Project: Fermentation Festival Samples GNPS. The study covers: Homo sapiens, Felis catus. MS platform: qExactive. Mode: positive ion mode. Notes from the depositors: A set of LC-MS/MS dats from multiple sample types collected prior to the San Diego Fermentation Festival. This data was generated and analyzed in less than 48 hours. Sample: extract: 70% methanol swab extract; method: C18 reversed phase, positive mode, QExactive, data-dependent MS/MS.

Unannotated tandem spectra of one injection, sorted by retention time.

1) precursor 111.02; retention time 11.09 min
110.0714[4%]
111.0563[1%]
111.0676[3%]
111.0919[100%]

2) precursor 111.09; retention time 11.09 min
106.0151[1%]
111.0919[100%]

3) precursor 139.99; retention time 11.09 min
111.0920[1%]
116.9721[100%]
122.0714[27%]
123.0555[4%]
123.0917[7%]
139.9875[3%]

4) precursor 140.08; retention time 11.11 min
111.0915[3%]
112.0874[2%]
116.9721[100%]
122.0714[31%]
123.0553[3%]
123.0916[7%]
126.9675[2%]
140.0817[48%]

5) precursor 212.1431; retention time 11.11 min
119.0604[3%]
120.0811[28%]
170.1905[4%]
171.0993[4%]
181.1011[30%]
197.1314[6%]
212.1432[100%]

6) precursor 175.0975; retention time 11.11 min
107.0609[8%]
119.0859[5%]
130.0318[5%]
131.0857[16%]
133.0653[4%]
133.0755[5%]
134.0716[33%]
135.0792[21%]
148.0869[30%]
158.0712[17%]
175.0976[100%]

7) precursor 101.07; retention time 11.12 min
101.0349[74%]
101.0714[100%]
101.0793[21%]
101.1077[28%]

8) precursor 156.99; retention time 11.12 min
110.9589[1%]
111.0747[2%]
111.0810[1%]
111.0920[1%]
113.9641[1%]
115.9643[100%]
116.9717[2%]
133.9745[18%]
139.0755[1%]
139.1122[2%]

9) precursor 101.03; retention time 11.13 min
101.0349[57%]
101.0713[100%]
101.0793[19%]
101.1076[32%]

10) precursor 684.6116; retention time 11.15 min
109.1015[32%]
111.1172[11%]
123.1169[16%]
125.1327[4%]
137.1328[8%]
151.1484[5%]
165.1640[3%]
221.2253[1%]
239.2365[21%]
249.2577[3%]
267.2679[9%]
341.3045[1%]
383.3153[100%]
411.3465[87%]
447.3470[2%]
551.4977[1%]
579.5343[45%]
616.5810[1%]

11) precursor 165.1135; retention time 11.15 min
107.0609[8%]
109.0767[2%]
110.0713[5%]
111.0796[3%]
111.0920[9%]
119.0859[6%]
122.0233[2%]
122.0715[15%]
123.0668[11%]
123.0918[14%]
124.0870[55%]
125.0950[10%]
137.0600[7%]
137.0963[5%]
138.1020[8%]
147.0807[3%]
148.0868[36%]
165.1136[100%]

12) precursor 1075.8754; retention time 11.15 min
171.0139[19%]
197.0110[15%]
198.9909[7%]
213.0056[31%]
214.9861[29%]
229.0012[100%]
232.9955[8%]
247.0112[34%]
254.9621[9%]
267.0897[18%]
281.1050[21%]
283.0834[7%]
297.1003[9%]
325.0777[26%]
433.2972[6%]
435.2762[6%]
601.4847[55%]
769.6647[19%]

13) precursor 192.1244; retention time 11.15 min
109.0763[13%]
110.0715[38%]
111.0795[22%]
112.0871[13%]
119.0493[4%]
124.0869[9%]
133.0760[6%]
134.0710[6%]
136.0868[3%]
148.0862[3%]
149.0821[6%]
150.0774[3%]
150.1027[10%]
151.0976[50%]
152.1052[11%]
155.0972[3%]
175.0975[24%]
192.1238[100%]

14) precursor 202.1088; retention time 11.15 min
114.9566[36%]
120.0556[9%]
128.9504[15%]
130.9032[4%]
132.9669[18%]
134.0715[7%]
160.9490[5%]
161.0820[100%]
162.0898[9%]
175.0983[8%]
178.9599[35%]
179.0923[16%]
202.1083[59%]

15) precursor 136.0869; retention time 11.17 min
107.0608[1%]
109.0111[4%]
109.0763[29%]
117.9592[1%]
119.0606[9%]
121.0642[1%]
136.0868[100%]

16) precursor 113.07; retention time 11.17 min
101.0288[4%]
102.9325[4%]
106.9493[4%]
113.0714[100%]

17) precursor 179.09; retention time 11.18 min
110.0715[4%]
120.0558[3%]
121.0763[1%]
136.0869[3%]
137.0821[100%]
138.0663[1%]
138.1025[7%]
155.9748[4%]
161.0823[2%]
162.1025[5%]
179.0928[22%]

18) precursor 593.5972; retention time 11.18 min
282.2789[2%]
309.3260[24%]
310.3100[100%]
327.3365[13%]
338.3412[2%]

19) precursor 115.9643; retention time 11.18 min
115.9644[17%]
116.0713[5%]
116.1071[42%]
116.1436[100%]

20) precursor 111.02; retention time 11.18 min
102.9567[100%]
106.0152[67%]

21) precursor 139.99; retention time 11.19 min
111.0917[3%]
116.9721[100%]
122.0714[30%]
123.0556[3%]
123.0916[7%]
126.9675[1%]
139.9877[4%]

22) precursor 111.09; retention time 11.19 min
102.9565[1%]
111.0919[100%]

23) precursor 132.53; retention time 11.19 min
100.0140[2%]
100.9570[2%]
101.0118[4%]
101.0192[2%]
105.0702[8%]
109.9489[2%]
112.0184[2%]
112.0355[10%]
113.9639[16%]
115.9639[13%]
116.9721[7%]
117.9597[100%]
118.9677[25%]
125.9721[3%]
128.9514[1%]

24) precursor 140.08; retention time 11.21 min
111.0919[1%]
112.0872[1%]
116.9721[100%]
122.0714[26%]
123.0552[2%]
123.0917[7%]
126.9674[2%]
140.0818[39%]

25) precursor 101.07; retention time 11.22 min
100.9574[1%]
101.0349[66%]
101.0713[100%]
101.0793[25%]
101.1077[29%]

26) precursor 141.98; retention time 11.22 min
100.0509[80%]
100.0874[10%]
100.9569[13%]
101.0714[4%]
111.0919[1%]
112.0872[2%]
113.9640[18%]
116.9721[2%]
118.9675[100%]
124.0512[1%]
124.0869[1%]
125.0709[1%]
125.1072[7%]
128.9631[2%]
131.9744[3%]
141.9838[1%]

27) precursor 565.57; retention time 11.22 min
279.3223[2%]
281.2944[24%]
282.2787[96%]
299.3061[11%]
309.3259[18%]
310.3098[100%]
327.3355[13%]
497.5669[1%]

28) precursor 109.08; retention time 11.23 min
100.9717[1%]
109.0763[100%]

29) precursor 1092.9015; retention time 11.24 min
171.0138[13%]
197.0118[11%]
213.0064[34%]
214.9859[29%]
229.0015[87%]
247.0126[23%]
254.9629[13%]
254.9975[11%]
267.0898[33%]
281.1047[24%]
283.0851[10%]
297.1017[10%]
325.0747[11%]
339.0904[11%]
433.2995[22%]
577.3560[11%]
601.4852[100%]
769.6727[48%]

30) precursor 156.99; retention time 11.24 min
111.0747[2%]
113.9642[1%]
115.9643[100%]
116.9721[1%]
133.9747[17%]
139.1113[1%]

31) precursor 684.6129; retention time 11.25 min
109.1014[30%]
111.1171[9%]
123.1169[15%]
125.1324[4%]
137.1324[8%]
145.0859[1%]
151.1474[2%]
165.1633[2%]
179.1791[1%]
221.2262[2%]
239.2361[17%]
249.2570[2%]
267.2681[9%]
359.0284[1%]
383.3150[100%]
411.3462[75%]
447.3458[2%]
579.5338[40%]

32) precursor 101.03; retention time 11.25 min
101.0349[64%]
101.0713[100%]
101.0793[25%]
101.1077[33%]

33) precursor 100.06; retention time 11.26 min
100.0401[3%]
100.0510[10%]
100.0760[100%]
100.1124[6%]

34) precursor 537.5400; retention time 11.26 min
281.2950[21%]
282.2788[100%]
299.0614[3%]
299.3047[12%]
300.0620[4%]
381.8006[1%]

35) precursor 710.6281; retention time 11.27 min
103.9663[3%]
109.1014[40%]
111.1171[16%]
121.1013[12%]
123.1170[16%]
135.1172[12%]
137.1321[4%]
149.1320[4%]
151.1473[3%]
163.1477[3%]
173.1178[3%]
247.2414[5%]
265.2514[21%]
267.2681[10%]
364.8118[3%]
409.3305[89%]
411.3461[100%]
605.5499[39%]

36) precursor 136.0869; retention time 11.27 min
107.0609[2%]
108.0559[1%]
109.0108[1%]
109.0764[26%]
119.0604[7%]
136.0868[100%]

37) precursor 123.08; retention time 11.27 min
122.2048[3%]
123.0794[100%]
123.0918[70%]
123.1170[14%]

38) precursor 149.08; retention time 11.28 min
105.0338[46%]
107.0607[13%]
107.0854[1%]
108.0561[10%]
108.0686[10%]
109.0639[1%]
111.0448[1%]
121.0286[24%]
121.1013[3%]
122.0714[54%]
131.0490[6%]
132.0559[2%]
140.0819[16%]
143.1165[1%]
149.0820[100%]

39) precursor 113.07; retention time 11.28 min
100.9567[4%]
102.9550[4%]
113.0713[100%]

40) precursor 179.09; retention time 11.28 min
110.0713[3%]
120.0559[3%]
121.0760[1%]
136.0867[4%]
137.0821[100%]
138.0659[1%]
138.1026[4%]
155.9749[4%]
161.0820[1%]
162.1022[5%]
179.0926[23%]

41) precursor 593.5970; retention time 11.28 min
282.2793[1%]
309.3260[23%]
310.3099[100%]
327.3366[12%]
338.3414[1%]

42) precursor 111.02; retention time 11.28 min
110.0717[5%]
111.0442[1%]
111.0678[3%]
111.0919[100%]

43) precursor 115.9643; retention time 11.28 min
115.9641[30%]
116.0707[8%]
116.1073[31%]
116.1436[100%]

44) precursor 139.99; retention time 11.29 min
111.0920[1%]
116.9721[100%]
122.0714[20%]
123.0555[2%]
123.0918[5%]
126.9677[2%]
139.9879[2%]

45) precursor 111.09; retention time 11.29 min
102.9564[1%]
106.0151[1%]
111.0919[100%]

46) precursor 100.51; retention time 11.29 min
100.0396[3%]
100.0510[8%]
100.0761[100%]
100.1126[5%]
100.9569[1%]

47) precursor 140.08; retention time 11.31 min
111.0920[1%]
116.9721[100%]
122.0714[21%]
123.0557[2%]
123.0919[5%]
140.0818[32%]

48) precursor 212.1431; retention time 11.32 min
105.1027[2%]
119.0605[3%]
120.0809[30%]
181.1009[35%]
212.1432[100%]

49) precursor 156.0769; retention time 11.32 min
110.0716[100%]
114.0666[11%]
138.0667[2%]
139.0738[21%]
156.0804[10%]

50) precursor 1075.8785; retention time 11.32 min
171.0133[31%]
197.0111[11%]
213.0062[29%]
214.9858[38%]
229.0014[100%]
230.9810[10%]
232.9967[10%]
240.9825[6%]
247.0120[22%]
254.9627[11%]
267.0898[17%]
281.1059[17%]
283.0836[10%]
297.0983[9%]
325.0774[24%]
435.2770[8%]
601.4859[57%]
769.6706[23%]

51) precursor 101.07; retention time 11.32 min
101.0349[59%]
101.0713[100%]
101.0792[21%]
101.1077[25%]

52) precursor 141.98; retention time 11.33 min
100.0509[77%]
100.0873[10%]
100.9573[12%]
101.0349[3%]
101.0714[4%]
112.0875[3%]
113.9640[13%]
116.9722[2%]
118.9675[100%]
124.0869[1%]
125.1072[6%]
128.9632[1%]
131.9742[4%]
141.9836[3%]

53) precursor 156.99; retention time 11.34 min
111.0747[2%]
111.0920[1%]
115.9643[100%]
116.9722[4%]
121.1018[1%]
133.9747[17%]
139.0762[1%]
143.9789[1%]

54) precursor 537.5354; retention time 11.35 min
281.2947[21%]
282.2787[100%]
299.0594[2%]
299.3050[12%]
300.0627[2%]
427.7993[2%]

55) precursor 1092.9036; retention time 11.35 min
171.0134[12%]
197.0111[10%]
198.9898[7%]
213.0064[36%]
214.9857[33%]
229.0011[100%]
239.1124[8%]
247.0113[27%]
254.9975[11%]
267.0894[20%]
281.1049[28%]
283.0842[10%]
297.1012[21%]
325.0762[21%]
433.2946[7%]
601.4860[99%]
641.0788[7%]
769.6737[58%]

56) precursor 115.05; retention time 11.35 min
115.0503[57%]
115.0755[15%]
115.0869[24%]
115.0949[100%]
115.1232[14%]

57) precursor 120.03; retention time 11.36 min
105.0701[100%]

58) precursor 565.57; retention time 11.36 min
281.2948[21%]
282.2788[100%]
299.3055[15%]
309.3257[22%]
310.3100[95%]
327.3358[11%]

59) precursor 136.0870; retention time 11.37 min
107.0608[2%]
108.0565[1%]
109.0107[2%]
109.0184[1%]
109.0397[1%]
109.0763[28%]
119.0605[7%]
121.0642[1%]
121.0889[1%]
121.1008[1%]
136.0869[100%]

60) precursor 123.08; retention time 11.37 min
106.0651[3%]
123.0794[100%]

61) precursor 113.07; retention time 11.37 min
100.9575[3%]
102.9550[4%]
113.0713[100%]

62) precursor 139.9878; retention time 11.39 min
116.9721[100%]
122.0713[14%]
123.0553[2%]
123.0917[4%]
139.9882[3%]

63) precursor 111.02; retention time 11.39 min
102.9564[100%]
106.0149[96%]

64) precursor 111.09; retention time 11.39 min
102.9566[1%]
106.0151[1%]
111.0919[100%]

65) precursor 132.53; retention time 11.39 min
100.0138[3%]
100.9571[4%]
101.0113[6%]
101.0185[1%]
105.0704[3%]
109.9495[1%]
112.0356[10%]
113.9640[13%]
115.9642[11%]
116.9728[9%]
117.9597[100%]
118.9677[21%]
125.9720[5%]
130.9666[1%]

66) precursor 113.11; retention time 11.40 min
102.9547[3%]
104.9515[2%]
113.1076[100%]

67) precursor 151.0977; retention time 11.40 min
105.0702[2%]
107.0608[1%]
107.0859[11%]
109.0652[3%]
109.0763[10%]
109.1014[3%]
110.0715[47%]
111.0794[77%]
123.0805[1%]
123.1169[1%]
124.0869[13%]
133.1015[2%]
134.0710[10%]
151.0977[100%]

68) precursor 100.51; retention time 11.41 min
100.0398[4%]
100.0509[12%]
100.0761[100%]
100.1123[5%]
100.9571[3%]

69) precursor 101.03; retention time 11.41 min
101.0349[79%]
101.0714[100%]
101.0793[17%]
101.1077[24%]

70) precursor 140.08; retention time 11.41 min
111.0919[1%]
116.9721[100%]
122.0714[15%]
123.0556[2%]
123.0916[4%]
126.9675[2%]
140.0818[23%]

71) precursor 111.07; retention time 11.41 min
110.0715[4%]
111.0442[1%]
111.0678[2%]
111.0919[100%]

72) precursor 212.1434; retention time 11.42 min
120.0808[29%]
163.9746[2%]
170.1893[3%]
181.1013[21%]
212.1431[100%]

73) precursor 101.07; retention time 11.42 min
100.9570[2%]
101.0350[69%]
101.0714[100%]
101.0793[16%]
101.1078[27%]

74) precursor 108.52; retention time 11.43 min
100.7602[100%]
